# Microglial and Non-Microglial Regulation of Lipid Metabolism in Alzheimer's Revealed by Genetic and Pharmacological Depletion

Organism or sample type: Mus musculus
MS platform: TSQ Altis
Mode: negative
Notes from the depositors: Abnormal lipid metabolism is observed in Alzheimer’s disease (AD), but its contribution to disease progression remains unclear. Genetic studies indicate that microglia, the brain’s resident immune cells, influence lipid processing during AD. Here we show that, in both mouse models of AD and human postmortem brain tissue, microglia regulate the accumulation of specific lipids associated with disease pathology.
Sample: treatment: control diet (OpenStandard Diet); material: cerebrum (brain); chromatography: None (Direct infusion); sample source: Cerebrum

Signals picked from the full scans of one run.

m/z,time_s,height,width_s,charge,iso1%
929.8,2,3.6e4,2,-,-
628.3,2,5.4e4,3,-,-
739.2,2,4.4e4,6,-,-
630.7,2,3.0e4,4,-,-
942.7,2,2.7e4,6,-,-
500.3,3,5.0e4,3,-,-
719.3,3,3.9e4,4,-,-
996.4,3,3.5e4,4,-,-
523.5,3,1.6e5,2,-,-
517.7,3,1.1e5,4,-,-
516.1,3,9.5e4,3,-,-
510.2,3,7.3e4,2,-,-
929.4,3,6.6e4,3,-,-
526.6,3,5.2e4,4,-,-
927.4,3,4.4e4,9,-,-
991.1,3,4.0e4,3,-,-
917.6,3,3.3e4,4,-,-
771.8,4,8.2e4,5,-,-
827.5,4,5.4e4,6,-,-
655.6,4,4.2e4,7,-,-
813.2,4,4.2e4,4,-,-
618.4,4,3.8e4,3,-,-
645.8,4,3.6e4,4,-,-
999.4,4,3.5e4,6,-,-
986.3,4,3.4e4,3,-,-
987.3,4,3.4e4,3,-,-
980.5,4,3.4e4,5,-,-
722.1,4,3.3e4,3,-,-
955.3,4,3.1e4,4,-,-
983.2,4,2.6e4,2,-,-
715.5,4,6.3e4,4,-,-
716.2,4,5.9e4,4,-,-
537.6,4,5.8e4,4,-,-
611.7,4,5.7e4,3,-,-
608.8,4,5.4e4,5,-,-
615.7,4,4.3e4,5,-,-
647.6,4,3.5e4,6,-,-
897.1,4,2.9e4,3,-,-
936.3,5,8.4e4,5,-,-
707.9,5,7.7e4,4,-,-
800.5,5,5.8e4,3,-,-
685.5,5,5.1e4,7,-,-
623.5,5,3.8e4,8,-,-
956.7,5,3.6e4,3,-,-
994.5,5,3.2e4,2,-,-
656.5,5,3.2e4,4,-,-
971.0,5,2.7e4,4,-,-
532.9,5,7.2e4,7,-,-
960.5,5,5.4e4,7,-,-
668.8,5,4.9e4,4,-,-
506.4,5,4.7e4,8,-,-
594.9,5,4.4e4,8,-,-
903.4,5,4.3e4,4,-,-
964.1,5,4.2e4,6,-,-
793.6,6,1.2e5,4,-,-
673.8,6,6.2e4,3,-,-
620.8,6,5.9e4,8,-,-
930.6,6,5.4e4,5,-,-
671.0,6,5.3e4,6,-,-
988.4,6,4.7e4,4,-,-
950.3,6,4.1e4,3,-,-
597.2,6,3.1e4,5,-,-
508.5,6,7.4e4,5,-,-
651.0,6,6.5e4,2,1,41
595.6,6,5.8e4,3,-,-
965.6,6,5.3e4,5,-,-
913.8,6,5.3e4,3,-,-
946.0,6,3.9e4,6,-,-
714.4,6,3.6e4,3,-,-
929.6,6,3.5e4,5,-,-
942.3,6,3.0e4,5,-,-
905.3,6,1.8e4,3,-,-
818.6,7,8.2e4,6,1,63
578.3,7,7.1e4,4,-,-
655.0,7,6.9e4,5,-,-
527.4,7,5.9e4,8,-,-
855.6,7,5.0e4,4,-,-
701.1,7,4.8e4,6,-,-
593.3,7,4.3e4,4,-,-
875.7,7,4.1e4,12,-,-
626.2,7,3.8e4,3,-,-
944.0,7,2.2e4,4,-,-
778.5,7,3.6e5,3,-,-
769.6,7,1.5e5,2,-,-
765.8,7,9.6e4,5,-,-
720.7,7,9.5e4,4,-,-
665.3,7,9.3e4,7,-,-
666.2,7,8.9e4,3,-,-
773.3,7,8.5e4,2,-,-
785.4,7,7.2e4,5,-,-
515.5,7,6.9e4,6,-,-
857.2,7,6.1e4,3,-,-
613.7,7,6.0e4,2,-,-
676.2,7,5.5e4,4,-,-
618.0,7,4.9e4,3,-,-
690.1,7,4.3e4,4,-,-
997.0,7,4.3e4,4,-,-
938.8,7,3.8e4,4,-,-
989.3,7,3.7e4,5,-,-
954.4,7,3.6e4,4,-,-
